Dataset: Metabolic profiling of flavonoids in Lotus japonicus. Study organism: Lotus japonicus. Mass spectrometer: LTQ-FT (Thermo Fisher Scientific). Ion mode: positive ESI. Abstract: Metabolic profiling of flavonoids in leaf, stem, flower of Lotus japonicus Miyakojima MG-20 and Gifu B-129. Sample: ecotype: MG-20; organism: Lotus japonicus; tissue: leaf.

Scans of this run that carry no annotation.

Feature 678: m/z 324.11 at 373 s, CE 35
#|m/z|relative abundance
1|176.91|100
2|147.96|28
3|268.09|21
4|269.13|5
5|129.94|3

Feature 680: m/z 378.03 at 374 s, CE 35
#|m/z|relative abundance
1|309.82|100
2|308.86|13
3|310.87|12
4|307.83|5
5|316.87|3
6|334.06|2

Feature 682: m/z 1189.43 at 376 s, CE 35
#|m/z|relative abundance
1|968.17|100
2|967.86|86
3|1171.17|77
4|1170.97|73
5|1024.94|56
6|1057.11|52
7|822.12|45
8|821.91|42
9|836.06|39
10|689.96|38
11|528.08|34
12|969.26|28
13|618.94|28
14|1026.95|28
15|911.12|28
16|967.53|25
17|1043.09|24
18|835.83|23
19|586.87|22
20|1026.73|22
21|1170.51|21
22|748.68|20
23|1054.59|20
24|748.88|19
25|1025.23|18
26|523.76|18
27|1026.23|18
28|1039.20|18
29|1058.12|17
30|944.14|17
31|1043.23|17
32|673.91|16
33|995.76|16
34|659.69|15
35|835.63|15
36|365.88|15

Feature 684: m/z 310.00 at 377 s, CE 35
#|m/z|relative abundance
1|281.92|100
2|245.96|61
3|267.83|56
4|243.90|29
5|203.91|22
6|244.92|19
7|176.90|17
8|246.91|16
9|282.83|13
10|281.00|12
11|201.83|11
12|282.99|10
13|208.91|9
14|266.87|9
15|133.96|8
16|174.84|7
17|291.96|7
18|292.99|5
19|207.89|5
20|268.93|5
21|208.08|5
22|239.96|5
23|202.90|4
24|210.95|4
25|291.18|4
26|291.02|4
27|104.00|4
28|132.91|3
29|204.97|3
30|224.84|3
31|202.68|3
32|217.93|2
33|210.00|2
34|265.85|2
35|179.98|2

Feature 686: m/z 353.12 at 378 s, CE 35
#|m/z|relative abundance
1|176.96|100
2|311.10|13
3|328.96|7
4|133.93|6
5|311.99|4
6|335.96|4
7|103.90|3
8|335.74|3
9|333.87|3
10|330.05|2
11|334.85|2
12|254.92|2
13|292.90|2

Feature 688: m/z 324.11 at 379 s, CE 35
#|m/z|relative abundance
1|176.95|100
2|268.09|56
3|148.00|25
4|269.09|9
5|134.01|3
6|203.96|3
7|305.10|3
8|129.95|3
9|314.51|3
10|304.86|2
11|305.92|2

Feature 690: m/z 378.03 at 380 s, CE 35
#|m/z|relative abundance
1|309.83|100
2|310.87|12
3|308.87|12
4|316.92|4
5|307.86|4

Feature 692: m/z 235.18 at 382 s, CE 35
#|m/z|relative abundance
1|85.94|100
2|86.95|6

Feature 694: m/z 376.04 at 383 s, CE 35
#|m/z|relative abundance
1|307.82|100
2|198.98|30
3|308.84|14
4|357.96|3
5|316.88|3
6|330.83|2

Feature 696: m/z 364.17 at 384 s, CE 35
#|m/z|relative abundance
1|346.09|100
2|328.00|42
3|268.09|19
4|347.09|13
5|329.00|8
6|310.10|5
7|269.09|4
8|184.98|3

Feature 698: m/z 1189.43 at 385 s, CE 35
#|m/z|relative abundance
1|968.21|100
2|967.94|88
3|822.01|45
4|1056.99|43
5|835.96|34
6|689.95|30
7|1042.88|28
8|1043.08|28
9|1171.21|24
10|1170.98|22
11|659.90|20
12|528.00|18
13|910.97|18
14|689.65|17
15|1038.81|17
16|748.83|14
17|968.90|14
18|1026.95|14
19|1025.07|14
20|1039.03|14
21|910.73|13
22|895.09|12
23|527.74|12
24|673.82|11
25|881.05|11
26|1025.34|11
27|969.22|10
28|1027.95|10
29|806.11|9
30|660.17|9
31|805.81|9
32|1039.25|9
33|835.46|9
34|881.33|8
35|1011.47|7
36|894.81|7

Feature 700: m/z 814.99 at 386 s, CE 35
#|m/z|relative abundance
1|439.87|100
2|437.87|61
3|441.89|24
4|345.95|21
5|438.91|21
6|343.90|14
7|343.73|14
8|533.74|9
9|455.34|8
10|532.01|7
11|440.96|7
12|439.38|6
13|619.04|6
14|534.09|6
15|440.74|6
16|531.75|6
17|241.92|6
18|618.83|6
19|457.45|6
20|616.99|5
21|535.98|5
22|243.88|5
23|619.25|5
24|681.86|4
25|457.11|4
26|532.99|4
27|546.84|4
28|621.12|4
29|616.77|4
30|603.85|3
31|638.86|3
32|716.97|3
33|341.87|3
34|534.96|3
35|534.78|3
36|559.89|3

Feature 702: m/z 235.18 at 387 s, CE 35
#|m/z|relative abundance
1|85.95|100
2|86.95|7
3|217.03|6

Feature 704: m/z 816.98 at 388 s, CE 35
#|m/z|relative abundance
1|439.86|100
2|437.87|51
3|441.87|48
4|440.85|18
5|345.91|17
6|533.91|15
7|343.83|14
8|438.91|13
9|531.90|12
10|241.94|10
11|535.84|9
12|561.04|9
13|619.01|7
14|457.78|6
15|347.93|6
16|443.96|5
17|457.47|5
18|243.90|5
19|535.59|5
20|442.84|5
21|718.95|5
22|455.48|5
23|459.61|4
24|346.88|4
25|443.73|4
26|633.58|3
27|717.98|3
28|458.81|3
29|562.14|3
30|259.77|3
31|341.89|3
32|720.00|3
33|616.97|3
34|720.18|3
35|735.34|2
36|459.13|2

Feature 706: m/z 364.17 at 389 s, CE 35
#|m/z|relative abundance
1|346.09|100
2|328.05|41
3|268.09|18
4|347.10|13
5|329.08|8
6|310.04|5
7|269.08|3
8|185.05|2

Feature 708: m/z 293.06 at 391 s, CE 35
#|m/z|relative abundance
1|248.95|100
2|202.95|63
3|248.60|53
4|274.17|50
5|177.08|46
6|273.15|43
7|274.01|42
8|246.80|41
9|246.12|39
10|190.89|39
11|204.77|37
12|114.84|37
13|282.85|36
14|262.31|35
15|236.89|35
16|194.73|34
17|204.15|33
18|209.09|32
19|251.83|31
20|250.97|31
21|115.96|30
22|284.91|25
23|252.88|25
24|199.95|25
25|275.79|24
26|203.92|24
27|190.58|24
28|269.42|23
29|212.00|22
30|178.64|22
31|141.09|21
32|237.22|21
33|276.89|21
34|156.64|21
35|276.05|19
36|278.02|19

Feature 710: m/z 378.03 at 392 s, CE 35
#|m/z|relative abundance
1|309.92|100
2|308.91|14
3|310.89|13
4|307.91|4
5|330.80|4

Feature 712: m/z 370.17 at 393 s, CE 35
#|m/z|relative abundance
1|115.90|100
2|322.83|40
3|323.84|5
4|355.02|5
5|324.81|4
6|350.98|4
7|265.90|4
8|288.87|4
9|258.91|4
10|352.99|4
11|116.88|4
12|289.09|3
13|280.88|3
14|241.15|3
15|351.26|2

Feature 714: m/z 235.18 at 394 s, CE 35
#|m/z|relative abundance
1|85.90|100
2|86.93|6
3|216.96|2

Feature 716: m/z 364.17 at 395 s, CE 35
#|m/z|relative abundance
1|346.09|100
2|203.00|49
3|328.03|44
4|184.96|35
5|268.07|18
6|347.05|16
7|329.01|11
8|115.96|9
9|310.06|8
10|281.47|6
11|269.15|4
12|322.95|3
13|322.69|2
14|304.19|2

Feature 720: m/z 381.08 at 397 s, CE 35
#|m/z|relative abundance
1|311.88|100
2|200.97|29
3|218.93|25
4|218.72|16
5|312.95|11
6|312.72|9
7|313.79|7
8|314.02|6
9|248.15|5
10|313.53|5
11|301.40|5
12|247.99|5
13|291.42|5
14|350.76|4
15|334.86|4
16|315.72|3
17|310.97|3
18|313.26|3
19|345.88|3
20|362.24|3
21|226.18|2
22|219.73|2
23|239.92|2
24|317.85|2

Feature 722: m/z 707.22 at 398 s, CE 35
#|m/z|relative abundance
1|365.05|100
2|534.00|16
3|534.50|9
4|534.90|9
5|533.59|8
6|535.47|5
7|363.99|2
8|543.10|2
9|532.87|2

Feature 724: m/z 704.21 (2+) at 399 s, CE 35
#|m/z|relative abundance
1|532.99|100
2|362.04|38
3|533.47|33
4|362.51|9
5|281.05|4
6|534.03|3

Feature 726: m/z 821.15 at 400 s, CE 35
#|m/z|relative abundance
1|478.96|100
2|479.96|11
3|316.93|10
4|298.96|6
5|441.91|3
6|443.89|3

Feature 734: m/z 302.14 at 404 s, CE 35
#|m/z|relative abundance
1|284.77|100
2|293.96|45
3|122.92|39
4|220.49|8
5|186.01|7
6|222.04|7
7|212.96|7
8|282.95|7
9|283.76|4
10|260.88|4
11|244.94|4
12|211.43|4
13|104.96|4
14|294.50|3
15|203.94|3
16|292.57|3
17|260.64|2
18|285.87|2
19|221.16|2

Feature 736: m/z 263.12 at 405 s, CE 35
#|m/z|relative abundance
1|245.01|100
2|184.96|63
3|246.00|11
4|186.05|6
5|227.01|2

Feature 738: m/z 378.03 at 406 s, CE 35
#|m/z|relative abundance
1|309.83|100
2|308.83|13
3|310.89|12
4|307.84|4
5|358.95|3

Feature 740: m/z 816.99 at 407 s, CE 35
#|m/z|relative abundance
1|439.90|100
2|441.88|45
3|437.91|43
4|345.92|18
5|440.91|17
6|533.80|13
7|438.94|11
8|347.85|9
9|343.86|8
10|457.54|7
11|241.95|7
12|535.91|7
13|443.91|7
14|618.96|7
15|531.72|6
16|457.28|5
17|459.46|5
18|244.00|4
19|442.97|4
20|531.94|4
21|616.98|4
22|679.90|3
23|346.79|3
24|344.91|3
25|341.78|3
26|456.27|3
27|455.08|3
28|459.05|3
29|534.69|2
30|456.84|2
31|455.37|2
32|259.74|2
33|534.95|2
34|722.89|2
35|532.89|2
36|787.05|2

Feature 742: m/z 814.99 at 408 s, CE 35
#|m/z|relative abundance
1|437.83|100
2|439.81|93
3|441.85|19
4|345.90|17
5|343.84|16
6|438.81|15
7|533.89|13
8|531.90|11
9|457.68|9
10|455.68|8
11|440.72|8
12|241.95|8
13|617.04|7
14|619.01|5
15|243.93|4
16|455.18|4
17|457.30|4
18|535.80|4
19|341.82|3
20|536.04|3
21|347.89|3
22|307.93|3
23|456.98|3
24|720.61|3
25|621.06|2
26|532.96|2
27|347.04|2
28|340.17|2
29|620.69|2
30|242.37|2
31|729.85|2
32|259.84|2
33|456.67|2

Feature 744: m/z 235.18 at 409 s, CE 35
#|m/z|relative abundance
1|85.90|100
2|86.96|6
3|173.92|4
4|102.93|3
5|216.92|3
6|99.83|2

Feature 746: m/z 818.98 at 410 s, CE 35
#|m/z|relative abundance
1|439.90|100
2|441.87|90
3|437.94|20
4|440.89|20
5|345.91|19
6|347.89|18
7|443.90|16
8|442.90|16
9|533.88|14
10|535.83|8
11|343.87|8
12|457.53|6
13|459.49|6
14|241.95|6
15|243.96|6
16|619.05|6
17|459.24|6
18|620.92|5
19|457.17|5
20|438.92|5
21|722.68|4
22|534.69|4
23|459.72|4
24|618.75|4
25|534.94|4
26|536.85|3
27|346.96|3
28|341.91|3
29|458.57|3
30|259.77|2
31|537.91|2
32|621.94|2
33|638.74|2
34|348.87|2
35|344.96|2
36|349.82|2

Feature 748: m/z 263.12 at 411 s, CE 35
#|m/z|relative abundance
1|245.01|100
2|184.99|98
3|246.04|13
4|185.96|7

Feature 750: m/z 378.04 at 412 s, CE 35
#|m/z|relative abundance
1|309.91|100
2|308.94|14
3|310.91|13
4|307.90|4
5|288.05|2

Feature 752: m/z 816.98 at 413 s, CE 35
#|m/z|relative abundance
1|439.78|100
2|437.90|43
3|441.87|38
4|345.92|16
5|440.87|16
6|533.90|14
7|343.87|10
8|438.86|9
9|531.89|7
10|535.78|6
11|347.91|6
12|242.00|6
13|618.99|5
14|457.52|5
15|443.91|5
16|243.94|4
17|442.93|4
18|621.02|3
19|459.15|3
20|455.29|3
21|534.86|2
22|620.77|2
23|619.80|2
24|455.61|2
25|346.92|2

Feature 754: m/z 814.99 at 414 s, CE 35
#|m/z|relative abundance
1|439.87|100
2|437.87|73
3|441.86|26
4|343.92|15
5|533.90|15
6|345.87|14
7|438.83|13
8|241.95|10
9|440.87|8
10|531.89|7
11|617.08|6
12|619.02|6
13|457.23|6
14|243.90|5
15|455.45|4
16|347.96|4
17|457.64|4
18|456.43|3
19|455.19|3
20|341.74|3
21|722.68|3
22|455.72|3
23|340.08|3
24|620.95|3
25|344.90|2
26|616.74|2
27|532.91|2
28|401.89|2
29|456.09|2

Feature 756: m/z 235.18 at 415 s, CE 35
#|m/z|relative abundance
1|85.96|100
2|86.96|5

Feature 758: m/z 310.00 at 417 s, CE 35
#|m/z|relative abundance
1|281.87|100
2|245.89|64
3|267.78|59
4|243.92|39
5|246.94|27
6|203.89|27
7|244.95|21
8|201.85|16
9|282.92|13
10|280.99|12
11|280.83|11
12|208.98|9
13|266.74|8
14|268.81|7
15|207.97|7
16|210.01|6
17|176.91|6
18|216.06|5
19|224.90|5
20|202.82|5
21|210.94|5
22|290.93|5
23|290.64|5
24|174.99|4
25|198.95|4
26|217.02|4
27|291.91|4
28|301.51|3
29|265.76|3
30|180.00|3
31|279.99|3
32|213.94|3
33|291.65|3
34|179.86|3
35|293.00|3
36|301.99|3

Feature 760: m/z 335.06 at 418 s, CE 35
#|m/z|relative abundance
1|122.94|100
2|123.92|6
3|317.01|4
4|324.92|4
5|316.73|2
6|221.95|2

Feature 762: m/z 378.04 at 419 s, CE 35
#|m/z|relative abundance
1|309.86|100
2|308.98|14
3|310.90|12
4|307.87|6
5|358.86|3

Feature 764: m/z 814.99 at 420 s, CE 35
#|m/z|relative abundance
1|439.90|100
2|437.92|59
3|441.86|21
4|343.94|20
5|438.87|14
6|533.76|14
7|345.83|14
8|531.90|10
9|241.97|9
10|619.06|8
11|440.86|8
12|455.36|7
13|534.08|7
14|531.64|6
15|457.45|6
16|616.84|6
17|457.76|5
18|347.93|5
19|535.81|5
20|618.84|4
21|455.63|4
22|620.95|4
23|344.86|3
24|401.98|3
25|532.94|3
26|716.82|3
27|618.24|3
28|244.06|2
29|341.93|2
30|457.01|2
